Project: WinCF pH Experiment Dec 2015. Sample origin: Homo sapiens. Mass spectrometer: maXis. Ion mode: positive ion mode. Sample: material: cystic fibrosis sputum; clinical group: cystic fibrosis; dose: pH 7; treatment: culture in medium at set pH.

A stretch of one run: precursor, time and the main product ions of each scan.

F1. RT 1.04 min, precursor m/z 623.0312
{"MZ": [171.1857,191.0726,227.0665,246.1154,278.8608,285.1568,286.1412,288.9357,289.9402,294.8385,306.8543,334.1594,353.9474,354.8306,359.8775,394.0067,395.9584,402.0975,405.0197,413.0658,415.9719,430.7042,445.9658,455.9873,456.7267,456.8754,458.0149,475.9975,477.9875,502.7856,504.1237,540.0054,547.7484,559.0278,565.6369,623.0319],
 "rel_int": [0.19,0.28,0.24,0.23,0.19,0.22,0.21,0.25,0.19,0.18,0.28,0.19,0.21,0.20,0.18,0.19,0.21,0.19,0.22,0.22,0.21,0.19,0.19,0.19,0.20,0.19,0.21,0.20,0.19,0.27,0.19,0.51,0.32,0.22,0.21,1.00]}

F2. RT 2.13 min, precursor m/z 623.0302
{"MZ": [187.0544,217.0690,266.0026,305.0634,341.0884,347.1361,349.9567,354.8341,354.9352,361.9922,364.8649,369.2372,371.9658,409.9162,413.9792,415.9710,432.0996,467.0011,475.9901,476.9949,477.9910,482.2235,491.0467,505.1372,539.9988,541.0134,542.0126,542.0681,554.0657,558.0112,558.0691,558.2617,559.0057,599.8148,612.9141,623.0390],
 "rel_int": [0.13,0.27,0.15,0.23,0.14,0.17,0.24,0.15,0.15,0.14,0.14,0.14,0.22,0.17,0.14,0.25,0.15,0.15,0.16,0.15,0.15,0.15,0.14,0.14,1.00,0.17,0.16,0.14,0.17,0.34,0.19,0.16,0.18,0.15,0.27,0.82]}

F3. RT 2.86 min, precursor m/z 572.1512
{"MZ": [152.0565,152.1023,153.0523,154.1514,161.0614,186.0747,204.0840,216.0895,223.1093,229.1115,232.0850,233.0733,240.9661,247.0648,269.0890,270.1172,278.8580,300.1226,301.1774,304.2418,330.0555,343.1778,344.9329,368.9630,373.9669,397.1348,400.0360,415.1743,425.0837,432.9358,438.6585,460.0303,466.1820,525.0706,539.8455,554.5585],
 "rel_int": [1.00,0.14,0.09,0.11,0.11,0.12,0.22,0.09,0.16,0.11,0.08,0.14,0.10,0.09,0.13,0.12,0.09,0.10,0.11,0.09,0.13,0.15,0.10,0.09,0.09,0.14,0.09,0.09,0.11,0.12,0.15,0.08,0.11,0.10,0.08,0.08]}

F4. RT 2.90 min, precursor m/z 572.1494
{"MZ": [126.0628,129.1015,138.0507,145.0443,145.0897,152.0557,153.0556,172.0869,197.0095,198.0208,226.0822,237.0656,257.9973,278.1542,305.1195,332.9034,334.9485,338.8820,356.8144,370.9852,381.1703,382.2228,385.1744,391.0057,396.9480,397.9229,399.0301,401.8506,413.1306,414.9630,427.2088,457.2070,485.3108,506.8368,568.0225,568.8092],
 "rel_int": [0.26,0.09,0.07,0.11,0.07,1.00,0.08,0.13,0.07,0.07,0.09,0.10,0.08,0.11,0.10,0.10,0.08,0.07,0.12,0.08,0.10,0.08,0.07,0.08,0.10,0.07,0.09,0.12,0.08,0.09,0.11,0.10,0.11,0.09,0.07,0.09]}

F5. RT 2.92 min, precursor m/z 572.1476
{"MZ": [110.0320,126.0658,135.0247,144.0667,152.0558,153.0574,153.1631,161.0562,168.0634,183.0605,207.0737,225.0843,245.1216,251.1433,279.0402,295.1595,309.1956,351.6549,360.9041,362.0304,386.9635,403.9135,422.9831,434.8648,457.2029,463.8751,474.8573,476.2532,487.1651,494.9845,523.8998,527.0030,535.8936,541.1758,545.1416,569.2361],
 "rel_int": [0.08,0.09,0.07,0.07,1.00,0.09,0.09,0.08,0.09,0.06,0.07,0.07,0.09,0.07,0.05,0.07,0.06,0.11,0.05,0.07,0.06,0.09,0.08,0.08,0.07,0.06,0.09,0.06,0.07,0.07,0.07,0.06,0.06,0.08,0.09,0.06]}

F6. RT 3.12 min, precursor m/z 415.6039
{"MZ": [95.0206,112.0504,113.0555,113.9744,115.0891,129.0971,136.0611,137.0622,138.0525,149.0167,155.0733,157.0974,185.1348,188.0239,196.0482,196.9706,216.0845,216.1223,221.1685,232.1091,234.1001,235.0195,266.1522,269.1573,294.9250,308.9476,316.9409,325.1833,328.1475,335.1526,354.1835,355.0782,371.2038,379.0139,396.3783,399.6581],
 "rel_int": [0.16,1.00,0.12,0.12,0.11,0.15,0.58,0.14,0.14,0.11,0.13,0.12,0.13,0.17,0.14,0.14,0.30,0.16,0.11,0.14,0.18,0.12,0.12,0.12,0.13,0.14,0.11,0.13,0.11,0.14,0.13,0.12,0.16,0.14,0.12,0.11]}

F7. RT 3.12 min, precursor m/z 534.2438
{"MZ": [110.0717,112.0487,127.0566,136.0612,138.0509,141.1021,145.0923,148.0573,152.9960,156.0775,162.0645,163.0580,165.0491,173.0480,211.1039,213.1566,215.1363,233.1441,245.1218,247.1255,254.0660,266.1100,272.1196,273.1214,280.1107,284.1107,286.1349,295.9595,302.0990,321.1949,369.2034,400.1909,403.1351,423.1838,424.1044,464.9293],
 "rel_int": [0.12,1.00,0.18,0.22,0.15,0.13,0.13,0.12,0.12,0.14,0.12,0.13,0.12,0.20,0.12,0.12,0.17,0.14,0.12,0.20,0.12,0.15,0.23,0.12,0.13,0.14,0.12,0.14,0.31,0.13,0.14,0.12,0.13,0.14,0.14,0.17]}

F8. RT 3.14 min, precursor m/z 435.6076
{"MZ": [94.8559,109.0271,112.0502,118.0270,126.0591,127.0879,129.1060,133.0615,136.0603,137.0627,152.0555,153.0563,156.0749,159.0969,161.0587,172.0791,178.9365,187.1443,192.0769,198.0936,204.1008,208.0646,214.0950,216.0863,229.1503,232.0786,259.0937,262.1296,321.1341,331.0634,347.1549,348.0704,348.6863,366.2107,401.7191,407.7019],
 "rel_int": [0.11,0.14,1.00,0.12,0.19,0.12,0.13,0.13,0.58,0.19,0.86,0.18,0.13,0.15,0.14,0.13,0.11,0.10,0.11,0.11,0.11,0.12,0.13,0.46,0.11,0.13,0.12,0.11,0.17,0.11,0.11,0.12,0.12,0.12,0.14,0.13]}

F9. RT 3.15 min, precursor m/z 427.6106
{"MZ": [96.0503,110.0627,112.0503,113.0509,126.0566,130.0474,136.0612,137.0592,139.0833,152.0552,161.0587,177.1038,191.0891,192.0725,216.0876,216.1418,217.0809,231.1075,234.1054,238.1105,241.0799,245.1279,268.0989,274.1833,283.0794,285.1099,332.0821,341.1401,357.2032,369.0236,383.2068,389.1368,409.1844,414.2272,419.7431,425.3537],
 "rel_int": [0.06,0.06,0.31,0.09,0.06,0.08,1.00,0.10,0.07,0.10,0.06,0.07,0.06,0.06,0.24,0.05,0.09,0.06,0.06,0.08,0.11,0.06,0.06,0.05,0.06,0.06,0.05,0.06,0.06,0.05,0.07,0.06,0.07,0.06,0.07,0.05]}

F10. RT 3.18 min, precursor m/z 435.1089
{"MZ": [99.0423,112.0486,116.0679,121.0852,126.0645,127.0389,129.1354,136.0611,137.0623,140.0462,143.1164,148.0596,152.0565,171.0811,187.0718,205.0932,216.0873,217.0890,223.1150,224.1555,236.0659,236.1362,244.1827,263.1058,267.1487,279.1798,305.0526,317.1355,332.0687,333.0691,342.1544,350.2659,361.2102,364.0987,373.1903,407.7038],
 "rel_int": [0.03,0.08,0.03,0.04,0.04,0.05,0.03,1.00,0.08,0.05,0.05,0.05,0.10,0.05,0.03,0.03,0.24,0.04,0.04,0.04,0.03,0.04,0.03,0.03,0.03,0.03,0.07,0.04,0.05,0.03,0.03,0.03,0.04,0.04,0.03,0.06]}

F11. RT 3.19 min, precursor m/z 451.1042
{"MZ": [112.0522,115.0933,127.0862,129.1022,130.0814,136.0611,143.0830,152.0561,156.0700,166.0871,171.0749,186.1016,200.9860,212.1072,225.1626,226.1301,227.1057,230.1144,268.1258,275.1257,283.1699,289.8084,297.6752,307.0740,318.1949,332.1676,343.0043,346.0115,348.1930,349.6932,361.0132,386.2174,399.2289,401.1656,410.7100,415.2751],
 "rel_int": [0.11,0.12,0.28,0.19,0.15,0.35,0.11,1.00,0.12,0.14,0.17,0.11,0.11,0.11,0.11,0.12,0.12,0.12,0.18,0.11,0.11,0.11,0.13,0.12,0.14,0.13,0.11,0.11,0.11,0.11,0.11,0.12,0.12,0.12,0.13,0.11]}

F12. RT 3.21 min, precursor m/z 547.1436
{"MZ": [99.0426,112.0512,126.0546,127.0512,127.0946,129.0999,136.0622,138.0540,139.0598,144.0667,145.0634,152.0580,155.0816,168.0625,173.0845,175.0609,181.0916,183.1492,184.0569,204.0907,205.0903,207.0781,219.9843,225.0852,227.0848,230.1203,231.0965,233.1063,234.9675,242.1150,259.1320,266.1195,274.1471,311.1666,329.1887,384.8779],
 "rel_int": [0.10,0.13,0.15,0.46,0.13,0.17,0.12,0.27,0.10,0.22,0.10,0.18,0.10,0.10,0.14,0.10,0.09,0.17,0.11,0.11,0.12,0.10,0.11,1.00,0.10,0.12,0.20,0.10,0.11,0.10,0.10,0.11,0.10,0.10,0.11,0.16]}

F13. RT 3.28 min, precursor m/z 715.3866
{"MZ": [110.0757,112.0449,127.0879,136.1033,138.0546,168.0583,171.1119,175.1120,183.0820,195.1111,204.0859,205.0865,215.1356,217.1182,260.1176,268.1200,270.1822,298.1750,299.1795,314.2049,319.6823,339.1895,356.1726,360.1681,366.1270,380.1906,412.1924,431.2051,456.1886,512.3068,513.3142,547.5625,556.7085,557.2480,562.2459,576.7355],
 "rel_int": [0.13,0.14,0.15,0.14,0.45,0.19,0.13,0.14,0.12,0.15,0.44,0.31,1.00,0.14,0.17,0.12,0.12,0.43,0.14,0.12,0.13,0.13,0.14,0.19,0.19,0.15,0.12,0.12,0.15,0.87,0.27,0.13,0.12,0.12,0.13,0.12]}

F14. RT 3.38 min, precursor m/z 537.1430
{"MZ": [129.1024,136.0591,142.0646,152.0603,165.0718,186.0715,205.0151,206.0201,213.0808,223.0255,224.0287,225.0252,233.0636,241.0364,241.0827,242.0390,250.1359,259.0452,260.0499,326.1190,333.1860,355.0982,356.1027,369.1387,369.1683,370.7360,371.0788,372.0829,373.0817,373.1098,374.1043,375.1083,389.0859,391.1180,495.3112,531.7089],
 "rel_int": [0.05,0.03,0.02,0.02,0.02,0.03,0.78,0.13,0.02,1.00,0.15,0.05,0.02,0.74,0.03,0.06,0.02,0.15,0.03,0.02,0.02,0.10,0.03,0.02,0.02,0.02,0.60,0.16,0.03,0.02,0.02,0.02,0.15,0.03,0.02,0.02]}

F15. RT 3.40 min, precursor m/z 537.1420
{"MZ": [110.0690,126.0545,128.0577,129.0998,129.1262,130.1071,185.0722,187.1004,188.0754,205.0153,206.0175,207.0143,213.0924,223.0257,224.0282,225.0849,227.1006,240.8112,241.0365,241.0982,242.0381,259.0490,260.0476,270.1459,299.1240,355.1061,371.0790,372.0852,373.0881,375.0676,389.0912,390.0891,391.0918,392.0910,394.1248,434.1889],
 "rel_int": [0.03,0.03,0.03,0.04,0.04,0.03,0.03,0.03,0.03,0.80,0.12,0.04,0.03,1.00,0.13,0.03,0.03,0.03,0.56,0.03,0.06,0.07,0.03,0.03,0.03,0.03,0.62,0.24,0.04,0.04,0.10,0.05,0.03,0.03,0.03,0.03]}

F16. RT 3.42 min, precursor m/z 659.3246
{"MZ": [129.0991,139.0596,164.1128,165.1024,168.0667,173.1271,186.0805,199.1103,199.1748,203.0657,204.0847,227.1752,231.0948,232.0976,244.1637,279.9771,298.1381,316.1471,322.1284,328.1684,344.1787,345.1868,365.2180,367.6725,383.2356,401.2383,411.2172,429.2368,430.2335,451.0301,465.9963,468.7554,479.2551,515.7454,539.9872,659.3219],
 "rel_int": [0.17,0.09,0.08,0.09,0.20,0.10,0.09,0.10,0.10,0.08,0.14,0.10,1.00,0.17,0.15,0.10,0.62,0.44,0.08,0.10,0.28,0.09,0.10,0.09,0.31,0.42,0.16,0.28,0.16,0.10,0.09,0.09,0.09,0.09,0.09,0.27]}

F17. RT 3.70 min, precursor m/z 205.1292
{"MZ": [97.9926,115.0549,116.0596,117.0013,117.0564,118.0700,124.0850,125.0924,130.0636,131.0717,131.9974,132.0773,132.1368,134.0586,142.0638,143.0723,144.0762,144.9916,146.0579,159.0919,162.1200,170.0578,193.0204],
 "rel_int": [0.11,0.15,0.07,0.07,0.12,0.16,0.08,0.04,1.00,0.12,0.03,0.05,0.04,0.08,0.13,0.07,0.06,0.05,0.07,0.09,0.04,0.15,0.09]}

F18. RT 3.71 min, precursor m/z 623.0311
{"MZ": [126.0569,130.0655,146.0323,187.1036,189.1239,190.1094,204.0866,214.1706,215.1463,217.0663,242.1120,246.0625,250.0419,288.1356,335.1342,353.9588,354.9461,356.1876,358.2052,368.0848,390.8800,393.9674,400.1787,431.1047,437.9754,475.9800,485.1007,495.0730,503.0400,540.0125,548.9823,558.0106,594.8354,612.9885,618.6370,623.0265],
 "rel_int": [0.20,0.31,0.27,0.20,0.23,0.18,0.18,0.23,0.19,0.19,0.28,0.20,0.20,0.27,0.18,0.22,0.17,0.26,0.21,0.18,0.33,0.20,0.18,0.31,0.22,0.17,0.18,0.18,0.17,0.77,0.17,0.29,0.19,0.19,0.21,1.00]}

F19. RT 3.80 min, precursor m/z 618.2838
{"MZ": [130.0609,133.9803,152.0555,169.1372,171.0687,171.1077,173.1263,202.1204,231.0561,244.0894,247.0207,266.0839,272.8353,272.9371,277.0777,285.0935,302.1194,396.1088,406.1218,408.9672,413.1467,426.2273,429.2121,430.1269,438.8993,448.7957,459.3135,470.1726,471.2728,477.9761,479.2208,506.2104,535.9579,539.9878,546.8788,585.0721],
 "rel_int": [0.51,0.71,0.71,0.58,0.48,0.70,0.74,0.86,0.50,0.49,0.69,0.92,0.70,0.85,0.61,0.45,0.48,0.45,0.63,0.49,1.00,0.61,0.54,0.52,0.67,0.62,0.49,0.58,0.45,0.64,0.58,0.80,0.50,0.69,0.45,0.68]}

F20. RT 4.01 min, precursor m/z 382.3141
{"MZ": [96.0776,97.0680,120.0826,137.0977,141.0997,150.0181,152.0747,156.1367,161.0082,162.9767,170.0563,172.1443,183.1482,184.1459,185.0562,191.1166,192.9982,193.1391,200.1063,200.1301,205.1303,207.1172,221.0708,223.1595,226.1779,283.0995,286.1649,295.1903,297.1438,299.1965,313.1089,321.2090,329.2104,331.2146,334.6685,337.1899],
 "rel_int": [0.08,0.10,0.09,0.09,0.08,0.08,0.08,0.55,0.08,0.09,0.11,0.08,1.00,0.10,0.08,0.08,0.10,0.09,0.09,0.15,0.12,0.09,0.13,0.09,0.09,0.08,0.08,0.14,0.10,0.08,0.10,0.08,0.08,0.10,0.11,0.09]}

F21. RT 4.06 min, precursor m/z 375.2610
{"MZ": [102.0530,115.0762,116.0720,116.1057,120.0823,127.0766,130.0881,149.0602,154.0845,154.9271,163.0578,165.1408,170.1132,173.0792,177.1381,183.1464,185.1622,191.0615,194.1348,198.0518,199.0561,199.1332,200.1047,201.0563,213.0867,216.0604,218.1571,221.1002,259.0712,260.0320,291.0500,307.1538,316.0281,323.1356,349.2061,361.8903],
 "rel_int": [0.18,0.15,0.31,0.30,0.31,0.15,0.16,0.16,0.24,0.16,0.19,0.16,0.19,0.20,0.16,0.18,0.40,0.16,0.18,1.00,0.49,0.19,0.22,0.17,0.15,0.15,0.16,0.15,0.15,0.21,0.16,0.17,0.15,0.18,0.15,0.21]}

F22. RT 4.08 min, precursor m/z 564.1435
{"MZ": [120.0784,129.1008,130.0663,159.1069,168.9898,170.0458,174.0220,181.0949,188.0700,201.1231,214.0135,215.0169,219.0741,220.0320,221.1298,229.1592,232.0262,238.1350,250.0366,260.0291,267.9874,268.0465,268.0920,269.0516,270.1363,286.7166,303.1326,363.1042,388.2039,389.0786,390.0756,407.0895,408.0941,409.0879,410.1700,438.2290],
 "rel_int": [0.26,0.14,0.11,0.10,0.08,0.09,0.07,0.09,0.07,0.08,0.78,0.09,0.08,0.08,0.08,0.07,0.40,0.07,0.33,0.09,0.08,0.38,0.07,0.12,0.09,0.08,0.07,0.10,0.08,0.59,0.23,1.00,0.18,0.10,0.08,0.07]}

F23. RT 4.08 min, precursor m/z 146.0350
{"MZ": [89.0429,97.9666,100.9865,103.0545,103.9539,104.0092,105.9510,117.0249,117.0570,118.0507,118.0711,118.9726,121.9612,123.9610,128.1006,129.0563,129.9952,130.0638,130.0858,131.0694],
 "rel_int": [0.08,0.42,0.09,0.11,0.12,0.24,0.17,0.09,1.00,0.10,0.12,0.05,0.13,0.10,0.07,0.13,0.11,0.77,0.10,0.23]}

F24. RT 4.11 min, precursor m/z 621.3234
{"MZ": [120.0801,145.0624,147.0502,183.1492,201.0986,214.1152,227.1145,227.1759,238.0491,258.1461,262.0844,272.9798,284.2188,286.1356,305.1122,320.1270,341.2574,343.2323,353.2072,372.2399,377.0440,385.7012,387.2097,388.1932,389.0763,405.2127,406.2137,433.2089,448.0042,455.9856,477.9850,540.0048,546.2805,558.0253,584.3461,605.6326],
 "rel_int": [0.90,0.58,0.67,0.52,0.48,0.52,0.53,0.52,0.52,0.75,0.48,0.56,0.48,0.74,0.49,1.00,0.54,0.67,0.48,0.50,0.48,0.73,0.66,0.48,0.48,0.87,0.95,0.72,0.56,0.65,0.68,0.97,0.61,0.63,0.53,0.49]}

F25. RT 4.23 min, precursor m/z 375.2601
{"MZ": [99.0760,102.0602,109.0667,115.0734,116.0713,116.1060,117.0745,117.1124,120.0790,127.0717,156.1356,157.0725,158.0807,158.1166,159.1227,184.1165,186.1417,189.1104,197.1185,205.1332,209.1588,215.0124,221.9556,238.9582,251.0773,277.1376,287.2120,294.9242,296.2104,296.7021,299.1624,307.1717,333.0416,334.9162,337.2340,345.6753],
 "rel_int": [0.08,0.09,0.07,0.25,0.07,0.38,0.08,0.17,0.19,0.14,0.16,0.08,0.08,1.00,0.24,0.09,0.13,0.08,0.10,0.08,0.07,0.08,0.07,0.09,0.08,0.07,0.07,0.07,0.09,0.07,0.09,0.09,0.08,0.07,0.08,0.07]}

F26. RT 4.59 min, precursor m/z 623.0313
{"MZ": [102.0561,134.0862,159.0894,200.1386,213.1507,225.1447,226.1091,229.0872,229.1504,234.1273,250.0199,281.2263,292.1210,296.0825,310.9038,317.1461,327.1290,360.1569,370.2085,377.1949,400.2145,426.0880,428.1833,439.1370,441.0428,451.9769,457.9216,522.1859,527.9969,540.0207,543.0736,558.0213,567.2549,597.7870,607.9564,623.0298],
 "rel_int": [0.26,0.33,0.28,0.37,0.36,0.34,0.30,0.28,0.27,0.39,0.26,0.28,0.28,0.28,0.30,0.32,0.26,0.36,0.30,0.26,0.25,0.26,0.29,0.31,0.27,0.30,0.27,0.37,0.26,0.84,0.29,0.40,0.26,0.33,0.40,1.00]}

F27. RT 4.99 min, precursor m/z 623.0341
{"MZ": [120.0789,159.1145,167.0291,174.9990,177.1131,187.0656,190.1231,201.0854,211.1500,237.1270,239.0902,244.1143,248.9210,281.1963,301.1169,331.9527,358.7849,367.1701,393.9675,394.1924,416.9685,421.3209,437.2009,457.8833,465.0834,469.1220,475.9887,477.9917,511.1201,527.8569,540.0095,542.9022,548.8519,568.1933,614.9393,623.0380],
 "rel_int": [0.43,0.28,0.26,0.42,0.29,0.31,0.35,0.30,0.31,0.32,0.37,0.28,0.32,0.34,0.28,0.31,0.27,0.33,0.30,0.28,0.27,0.28,0.30,0.29,0.52,0.27,0.33,0.31,0.34,0.30,0.33,0.30,0.29,0.30,0.27,1.00]}

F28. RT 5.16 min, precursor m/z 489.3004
{"MZ": [99.0798,107.0888,110.0319,123.0816,123.1147,126.0880,135.0777,161.1267,169.0802,176.1050,197.1237,229.1621,255.1726,287.1239,303.0944,316.1093,331.2729,335.2212,337.2493,342.1981,343.7038,349.1613,350.2841,365.9479,393.3591,399.1212,411.3705,413.2669,414.2657,416.4502,452.2610,452.8770,470.2843,471.2897,473.2338,489.2967],
 "rel_int": [0.06,0.06,0.07,0.06,0.06,0.06,0.05,0.06,0.06,0.05,0.06,0.06,0.06,0.06,0.06,0.07,0.07,0.06,0.07,0.05,0.07,0.06,0.07,0.06,0.08,0.10,0.05,0.24,0.10,0.05,0.06,0.06,0.21,0.15,0.06,1.00]}

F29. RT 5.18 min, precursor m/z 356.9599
{"MZ": [95.0535,98.9849,104.0254,105.0333,106.0363,107.0539,120.0213,120.0396,122.9847,125.0057,140.9981,143.0069,149.1306,155.0905,159.1144,161.1293,167.0711,167.0872,168.9938,169.0648,169.9953,170.9898,172.0607,185.9713,195.0800,196.0797,197.0608,213.0839,237.1023,239.1300,251.1274,253.1034,253.1540,281.1761,289.1757,338.2601],
 "rel_int": [0.04,0.04,0.04,0.29,0.04,0.04,0.19,0.05,0.03,0.04,0.07,0.03,0.03,0.05,0.04,0.04,0.04,0.05,1.00,0.04,0.19,0.14,0.04,0.04,0.18,0.06,0.03,0.03,0.04,0.04,0.04,0.04,0.04,0.03,0.05,0.03]}

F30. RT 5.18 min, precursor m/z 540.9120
{"MZ": [94.0406,152.9979,154.0056,168.9981,200.9519,201.9537,202.9500,203.0258,210.0648,211.0740,213.0403,213.1738,214.1647,227.0606,232.9333,274.0212,285.0930,299.1092,306.6664,336.2522,352.9441,353.9489,354.9440,355.9426,379.0320,380.0290,381.0275,381.0723,382.0354,442.9206,460.9595,522.9036,525.9720,538.9118,539.0734,540.9141],
 "rel_int": [0.04,0.29,0.04,0.04,0.13,0.05,0.14,0.04,0.23,0.12,0.05,0.04,0.05,0.04,0.05,0.07,0.04,0.07,0.04,0.05,0.93,0.12,1.00,0.09,0.46,0.21,0.49,0.07,0.09,0.07,0.04,0.05,0.04,0.32,0.04,0.49]}

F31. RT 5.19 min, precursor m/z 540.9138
{"MZ": [97.1013,120.0811,121.0261,151.9943,153.0001,169.9940,182.0704,200.9512,202.9523,210.0661,211.0700,216.9404,244.2585,275.0378,283.1931,337.2094,339.9772,343.1699,352.9472,353.9503,354.9439,355.9424,357.9449,379.0302,380.0315,381.0298,381.0753,382.0310,384.8819,395.4831,444.9266,451.9979,459.9486,502.2154,538.9175,540.9133],
 "rel_int": [0.05,0.05,0.04,0.04,0.19,0.05,0.07,0.16,0.23,0.19,0.07,0.04,0.05,0.04,0.04,0.05,0.06,0.05,1.00,0.15,0.97,0.10,0.08,0.95,0.15,0.80,0.08,0.24,0.04,0.05,0.06,0.04,0.08,0.05,0.16,0.53]}

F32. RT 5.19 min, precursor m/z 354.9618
{"MZ": [97.0112,104.0275,104.9744,105.0345,106.0369,107.0868,108.0620,120.0188,120.0527,121.0261,126.0167,129.0609,138.0374,142.0007,145.1017,151.0693,168.9943,169.0306,169.9967,170.9882,185.9632,187.9649,195.0795,196.0786,197.0569,198.0880,201.9622,213.0375,213.9263,219.0507,225.1118,232.1361,250.1770,259.1481,266.1390,319.1636],
 "rel_int": [0.06,0.06,0.04,0.38,0.05,0.04,0.05,0.28,0.05,0.05,0.05,0.04,0.05,0.04,0.04,0.05,1.00,0.05,0.21,0.04,0.04,0.05,0.06,0.04,0.06,0.04,0.05,0.08,0.06,0.04,0.06,0.05,0.05,0.05,0.05,0.05]}

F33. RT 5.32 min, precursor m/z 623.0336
{"MZ": [118.0854,133.0891,134.0931,138.0490,203.1024,213.9787,219.0772,271.2178,282.2840,298.1281,299.0143,300.2841,303.9537,322.7357,323.0465,337.1023,339.2116,339.2812,361.0137,363.2229,369.1421,375.0782,381.1665,415.9640,416.9417,437.1945,442.2083,443.1118,446.9448,454.9995,477.9858,509.0099,527.2404,552.2993,584.8945,623.0284],
 "rel_int": [0.24,0.24,0.35,0.22,0.26,0.22,0.28,0.25,0.22,0.20,0.22,0.23,0.22,0.20,0.27,0.26,0.29,0.43,0.24,0.33,0.24,0.22,0.27,0.32,0.26,0.24,0.21,0.22,0.22,0.25,0.19,0.19,0.21,0.20,0.21,1.00]}

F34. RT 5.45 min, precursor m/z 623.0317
{"MZ": [104.1147,115.0848,136.0708,173.1394,209.1356,213.1594,245.0625,265.1994,277.1042,282.2739,287.1073,289.9471,301.0735,322.2144,323.1536,327.1037,338.1835,351.0140,353.9550,357.1938,361.2177,371.9240,413.9715,414.2992,417.9489,420.1138,433.9781,477.9911,488.1353,501.2758,530.1063,540.0160,540.9952,544.3204,621.3742,623.0275],
 "rel_int": [0.54,0.42,0.44,0.57,0.32,0.33,0.40,0.37,0.39,0.75,0.33,0.41,0.46,0.47,0.36,0.32,0.38,0.31,0.36,0.31,0.48,0.33,0.37,0.33,0.46,0.41,0.32,0.83,0.38,0.40,0.52,0.53,0.32,0.31,0.32,1.00]}

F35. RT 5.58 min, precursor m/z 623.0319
{"MZ": [117.0078,118.9706,137.0675,140.1427,209.1070,226.9620,239.0165,248.1344,252.0610,254.1801,267.1553,271.2290,297.0925,305.1056,321.1842,321.2305,325.1617,328.7202,330.1274,337.0988,352.1884,367.1969,392.0681,409.2088,425.3253,431.1380,435.1636,437.1920,439.1996,452.9793,475.9976,477.9914,507.1774,540.0010,569.1843,623.0339],
 "rel_int": [0.41,0.44,0.46,0.47,0.46,0.39,0.43,0.48,0.35,0.52,0.40,0.46,0.48,0.48,0.50,0.41,0.36,0.38,0.35,0.78,0.38,0.35,0.38,0.38,0.35,0.35,0.47,0.67,0.35,0.43,0.64,0.60,0.39,0.52,0.42,1.00]}

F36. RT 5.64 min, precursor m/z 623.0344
{"MZ": [119.0855,129.0993,164.9137,184.0732,188.9572,190.1149,211.0287,243.1215,271.2322,272.0021,278.8510,301.9710,305.7238,326.1302,339.2849,340.2192,343.0780,353.2972,375.0205,375.1168,397.0908,406.0660,409.1587,417.1366,421.2597,421.8107,437.1889,451.3052,457.9897,477.9920,523.0358,539.9910,584.7792,601.5159,611.0805,623.0376],
 "rel_int": [0.59,0.73,0.51,0.61,0.70,0.79,0.54,0.59,0.69,0.66,0.59,0.63,0.62,0.56,0.50,0.55,0.53,0.47,0.54,0.50,0.47,0.47,0.55,0.68,0.49,0.51,0.79,0.51,0.54,1.00,0.49,0.70,0.49,0.53,0.49,0.80]}

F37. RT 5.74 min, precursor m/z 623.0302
{"MZ": [103.1233,113.0531,120.0834,175.1465,186.9951,198.9341,209.8754,217.0683,232.0971,232.9732,246.0940,249.1534,252.9109,254.1866,264.2715,269.0270,303.1401,319.2208,327.1725,337.2378,338.1072,352.2558,353.9443,370.7522,407.2049,415.1823,421.2846,437.1984,437.2440,440.1545,477.9951,500.0977,521.1649,524.3738,590.3309,623.0361],
 "rel_int": [0.59,0.46,0.74,0.50,0.44,0.46,0.50,0.62,0.44,0.54,0.49,0.46,0.44,0.55,0.56,0.54,0.44,0.60,0.46,0.51,0.70,0.53,0.62,0.52,0.50,0.45,0.60,0.51,0.55,0.45,0.85,0.55,0.45,0.48,0.46,1.00]}

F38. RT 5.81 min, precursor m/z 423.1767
{"MZ": [98.9849,121.0983,130.0813,131.1218,133.1005,136.9278,142.9384,143.9331,160.9476,163.0654,165.0770,175.1199,184.0704,185.0480,194.0573,209.0694,221.0204,223.1237,224.1196,244.2229,246.9113,247.1050,250.1707,259.1064,264.2613,267.1290,295.1902,296.1952,313.1967,325.2152,328.0499,335.7603,339.0101,341.2281,358.2615,377.1792],
 "rel_int": [0.14,0.09,0.11,0.06,0.09,0.06,1.00,0.07,0.11,0.13,0.10,0.11,0.11,0.09,0.08,0.11,0.09,0.10,0.14,0.11,0.12,0.14,0.08,0.10,0.10,0.08,0.13,0.09,0.11,0.10,0.09,0.09,0.06,0.09,0.09,0.10]}

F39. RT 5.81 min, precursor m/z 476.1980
{"MZ": [107.0868,120.0876,125.0012,135.0778,154.9321,182.9367,210.0276,233.0820,234.1789,247.0425,251.1653,257.1709,267.1290,273.2854,283.7755,300.2840,301.1423,303.1500,315.1488,316.9831,319.1922,320.1836,320.2062,331.2043,335.1661,336.1669,337.2017,337.2828,338.2083,344.8696,355.2174,356.2126,361.2629,387.1472,437.1934,473.1043],
 "rel_int": [0.12,0.09,0.10,0.12,0.09,0.13,0.09,0.11,0.09,0.12,0.18,0.10,0.12,0.10,0.10,0.10,0.10,0.11,0.09,0.10,1.00,0.15,0.12,0.09,0.17,0.11,0.46,0.13,0.10,0.09,0.13,0.09,0.11,0.09,0.09,0.13]}

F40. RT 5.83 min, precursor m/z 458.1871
{"MZ": [107.0847,118.0832,133.1051,136.9189,160.1215,164.9162,165.0872,166.0926,172.0347,175.1462,189.1239,205.0960,210.8871,231.1044,242.1181,244.1018,263.2315,273.0981,282.2939,302.1125,303.2226,319.1895,323.1786,335.3853,337.2028,338.2058,345.1724,347.7218,352.9384,353.1551,353.1924,355.2133,356.2116,357.1223,414.1616,418.1642],
 "rel_int": [0.10,0.10,0.08,0.08,0.09,0.09,0.12,0.08,0.09,0.08,0.09,0.09,0.08,0.08,0.12,0.09,0.08,0.10,0.09,0.11,0.10,0.50,0.10,0.12,1.00,0.43,0.08,0.10,0.08,0.08,0.10,0.28,0.12,0.08,0.08,0.09]}
